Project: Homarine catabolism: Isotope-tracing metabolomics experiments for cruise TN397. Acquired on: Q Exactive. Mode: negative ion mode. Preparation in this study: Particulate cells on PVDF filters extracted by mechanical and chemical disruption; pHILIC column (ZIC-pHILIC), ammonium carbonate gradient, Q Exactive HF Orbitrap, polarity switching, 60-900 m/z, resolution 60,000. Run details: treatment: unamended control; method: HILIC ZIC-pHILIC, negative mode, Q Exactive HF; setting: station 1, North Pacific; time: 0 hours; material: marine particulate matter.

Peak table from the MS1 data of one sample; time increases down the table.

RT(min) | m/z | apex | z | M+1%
2.82 | 237.0893 | 4.3e4 | - | -
2.84 | 114.9352 | 9.3e4 | - | -
2.84 | 238.1276 | 5.0e4 | - | -
2.85 | 173.0460 | 1.6e5 | - | -
2.85 | 94.0399 | 1.4e5 | - | -
2.85 | 187.0732 | 7.9e4 | - | -
2.85 | 96.0192 | 7.2e4 | - | -
2.85 | 147.0303 | 6.8e4 | - | -
2.85 | 80.0242 | 6.6e4 | - | -
2.85 | 179.0569 | 6.6e4 | - | -
2.85 | 93.0195 | 6.5e4 | - | -
2.87 | 131.0434 | 4.4e4 | - | -
2.87 | 108.0447 | 4.1e4 | - | -
2.88 | 102.0549 | 2.0e5 | - | -
2.88 | 196.9102 | 5.5e4 | - | -
2.88 | 311.1685 | 4.2e4 | - | -
2.90 | 61.0362 | 9.8e4 | - | -
2.91 | 61.0068 | 6.3e4 | - | -
2.91 | 137.0711 | 4.7e4 | - | -
2.93 | 76.9868 | 3.7e5 | - | -
2.93 | 146.0351 | 1.5e5 | - | -
2.93 | 213.0890 | 8.1e4 | - | -
2.93 | 112.0141 | 5.6e4 | - | -
2.93 | 241.0842 | 5.6e4 | - | -
2.93 | 246.0572 | 5.4e4 | - | -
2.93 | 230.1046 | 5.1e4 | - | -
2.93 | 218.1047 | 4.6e4 | - | -
2.94 | 215.0095 | 5.2e4 | - | -
2.94 | 248.7664 | 4.1e4 | - | -
2.96 | 95.9790 | 1.8e5 | - | -
2.96 | 199.1699 | 6.0e4 | - | -
2.99 | 61.0270 | 9.4e4 | - | -
2.99 | 114.9351 | 8.7e4 | - | -
2.99 | 95.9749 | 7.5e4 | - | -
3.00 | 139.9372 | 5.7e4 | - | -
3.02 | 61.0173 | 4.1e5 | - | -
3.02 | 96.9837 | 4.4e4 | - | -
3.03 | 61.0268 | 8.4e4 | - | -
3.03 | 68.0242 | 8.0e4 | - | -
3.03 | 178.0726 | 6.1e4 | - | -
3.05 | 61.0363 | 7.2e4 | - | -
3.06 | 208.1100 | 7.9e4 | - | -
3.08 | 228.0696 | 7.7e4 | - | -
3.10 | 249.9702 | 2.0e5 | - | -
3.10 | 115.0057 | 5.4e4 | - | -
3.13 | 155.0355 | 7.7e4 | - | -
3.14 | 214.0810 | 1.0e5 | - | -
3.14 | 138.0187 | 9.2e4 | - | -
3.16 | 61.0270 | 1.0e5 | - | -
3.17 | 90.0086 | 4.9e5 | - | -
3.17 | 121.0397 | 4.8e5 | - | -
3.17 | 162.0665 | 4.3e5 | - | -
3.17 | 179.0568 | 4.2e5 | - | -
3.17 | 137.0347 | 4.2e5 | - | -
3.17 | 65.9974 | 4.1e5 | - | -
3.17 | 67.0289 | 4.1e5 | - | -
3.17 | 177.0775 | 4.0e5 | - | -
3.17 | 113.0346 | 3.9e5 | - | -
3.17 | 112.0505 | 3.8e5 | - | -
3.17 | 98.0348 | 3.7e5 | - | -
3.17 | 140.0456 | 3.7e5 | - | -
3.17 | 160.0621 | 3.6e5 | - | -
3.17 | 152.0457 | 3.6e5 | - | -
3.17 | 134.0714 | 3.5e5 | - | -
3.17 | 189.0777 | 3.5e5 | - | -
3.17 | 139.0503 | 3.4e5 | - | -
3.17 | 161.0461 | 3.4e5 | - | -
3.17 | 172.0622 | 3.3e5 | - | -
3.17 | 119.0240 | 3.1e5 | - | -
3.17 | 112.0395 | 3.0e5 | - | -
3.17 | 202.0730 | 3.0e5 | - | -
3.17 | 94.0399 | 2.9e5 | - | -
3.17 | 162.0778 | 2.8e5 | - | -
3.17 | 115.0502 | 2.7e5 | - | -
3.17 | 126.0299 | 2.6e5 | - | -
3.17 | 148.0620 | 2.6e5 | - | -
3.17 | 190.0729 | 2.6e5 | - | -
3.17 | 151.0616 | 2.6e5 | - | -
3.17 | 178.0615 | 2.6e5 | - | -
3.17 | 137.0459 | 2.5e5 | - | -
3.17 | 138.0300 | 2.4e5 | - | -
3.17 | 123.0190 | 2.4e5 | - | -
3.17 | 193.0727 | 2.4e5 | - | -
3.17 | 135.0303 | 2.4e5 | - | -
3.17 | 114.0186 | 2.4e5 | - | -
3.17 | 93.0195 | 2.4e5 | - | -
3.17 | 120.0193 | 2.3e5 | - | -
3.17 | 135.0554 | 2.3e5 | - | -
3.17 | 200.0937 | 2.3e5 | - | -
3.17 | 174.0779 | 2.3e5 | - | -
3.17 | 133.0397 | 2.2e5 | - | -
3.17 | 87.0076 | 2.2e5 | - | -
3.17 | 127.0502 | 2.2e5 | - | -
3.17 | 165.0775 | 2.2e5 | - | -
3.17 | 104.0243 | 2.2e5 | - | -
3.17 | 164.0459 | 2.2e5 | - | -
3.17 | 184.0622 | 2.2e5 | - | -
3.17 | 187.0620 | 2.2e5 | - | -
3.17 | 150.0300 | 2.1e5 | - | -
3.17 | 126.0663 | 2.1e5 | - | -
3.17 | 96.0079 | 2.1e5 | - | -
3.17 | 80.0242 | 2.1e5 | - | -
3.17 | 173.0461 | 2.0e5 | - | -
3.17 | 101.0345 | 2.0e5 | - | -
3.17 | 146.0351 | 2.0e5 | - | -
3.17 | 158.0464 | 2.0e5 | - | -
3.17 | 160.0509 | 1.9e5 | - | -
3.17 | 110.0237 | 1.9e5 | - | -
3.17 | 117.0196 | 1.8e5 | - | -
3.17 | 216.0888 | 1.8e5 | - | -
3.17 | 191.0568 | 1.7e5 | - | -
3.17 | 225.0891 | 1.7e5 | - | -
3.17 | 85.0396 | 1.7e5 | - | -
3.17 | 149.0824 | 1.6e5 | - | -
3.17 | 72.9919 | 1.6e5 | - | -
3.17 | 176.0571 | 1.5e5 | - | -
3.17 | 93.0447 | 1.5e5 | - | -
3.17 | 204.0885 | 1.5e5 | - | -
3.17 | 87.0188 | 1.4e5 | - | -
3.17 | 213.0891 | 1.4e5 | - | -
3.17 | 201.0777 | 1.4e5 | - | -
3.17 | 146.0462 | 1.4e5 | - | -
3.17 | 125.0710 | 1.4e5 | - | -
3.17 | 147.0303 | 1.4e5 | - | -
3.17 | 112.0142 | 1.3e5 | - | -
3.17 | 119.0353 | 1.2e5 | - | -
3.17 | 201.0889 | 1.2e5 | - | -
3.17 | 96.0192 | 1.2e5 | - | -
3.17 | 165.0409 | 1.2e5 | - | -
3.17 | 217.0841 | 1.1e5 | - | -
3.17 | 159.0304 | 1.1e5 | - | -
3.17 | 228.0888 | 1.0e5 | - | -
3.17 | 85.0032 | 1.0e5 | - | -
3.17 | 187.0732 | 9.7e4 | - | -
3.17 | 84.0443 | 9.3e4 | - | -
3.17 | 108.0444 | 8.5e4 | - | -
3.17 | 176.0823 | 8.5e4 | - | -
3.17 | 137.0711 | 8.3e4 | - | -
3.17 | 128.0344 | 8.3e4 | - | -
3.17 | 114.0549 | 8.2e4 | - | -
3.17 | 199.0734 | 8.2e4 | - | -
3.17 | 116.0343 | 8.1e4 | - | -
3.17 | 223.0736 | 8.1e4 | - | -
3.17 | 119.0478 | 8.1e4 | - | -
3.17 | 143.0346 | 7.4e4 | - | -
3.17 | 227.2017 | 5.5e4 | - | -
3.22 | 136.9904 | 7.3e4 | - | -
3.23 | 213.0736 | 1.1e5 | - | -
3.23 | 61.0430 | 5.5e4 | - | -
3.25 | 196.0625 | 5.8e4 | - | -
3.25 | 61.2216 | 4.8e4 | - | -
3.26 | 61.0361 | 1.2e5 | - | -
3.26 | 114.9352 | 1.2e5 | - | -
3.28 | 91.0389 | 5.5e4 | - | -
3.28 | 115.0026 | 4.8e4 | - | -
3.32 | 239.1399 | 6.6e4 | - | -
3.32 | 221.1544 | 5.9e4 | - | -
3.32 | 238.1276 | 5.3e4 | - | -
3.32 | 239.1127 | 4.3e4 | - | -
3.34 | 117.0910 | 6.5e4 | - | -
3.35 | 61.9981 | 1.3e5 | - | -
3.35 | 230.1047 | 4.3e4 | - | -
3.37 | 473.2829 | 6.3e4 | - | -
3.38 | 115.0057 | 5.0e4 | - | -
3.38 | 115.0138 | 4.3e4 | - | -
3.40 | 192.9130 | 6.9e4 | - | -
3.43 | 101.0345 | 7.1e4 | - | -
3.43 | 248.9002 | 4.4e4 | - | -
3.45 | 112.0506 | 4.7e4 | - | -
3.45 | 170.0464 | 4.4e4 | - | -
3.46 | 155.0355 | 7.5e4 | - | -
3.46 | 100.0029 | 7.1e4 | - | -
3.46 | 61.0043 | 6.2e4 | - | -
3.46 | 117.9276 | 5.5e4 | - | -
3.48 | 123.0553 | 4.7e5 | - | -
3.48 | 94.0035 | 7.0e4 | - | -
3.48 | 150.0300 | 5.7e4 | - | -
3.48 | 122.0542 | 4.9e4 | - | -
3.48 | 96.0192 | 4.7e4 | - | -
3.49 | 143.0353 | 6.6e4 | - | -
3.51 | 160.9718 | 6.4e4 | - | -
3.51 | 189.0891 | 5.6e4 | - | -
3.52 | 110.9746 | 2.5e5 | - | -
3.52 | 193.0727 | 6.0e4 | - | -
3.54 | 211.0734 | 7.7e4 | - | -
3.54 | 134.0544 | 6.3e4 | - | -
3.54 | 129.0447 | 4.0e4 | - | -
3.57 | 235.1212 | 8.8e4 | - | -
3.57 | 249.0982 | 5.5e4 | - | -
3.58 | 91.0389 | 5.3e4 | - | -
3.60 | 214.0798 | 9.5e4 | - | -
3.60 | 122.0237 | 9.3e4 | - | -
3.60 | 93.0276 | 6.5e4 | - | -
3.60 | 211.9123 | 5.7e4 | - | -
3.61 | 82.9530 | 2.0e5 | - | -
3.61 | 178.0264 | 1.4e5 | - | -
3.61 | 200.0573 | 4.4e4 | - | -
3.61 | 115.0026 | 4.2e4 | - | -
3.63 | 84.9500 | 1.1e5 | - | -
3.63 | 178.5283 | 6.2e4 | - | -
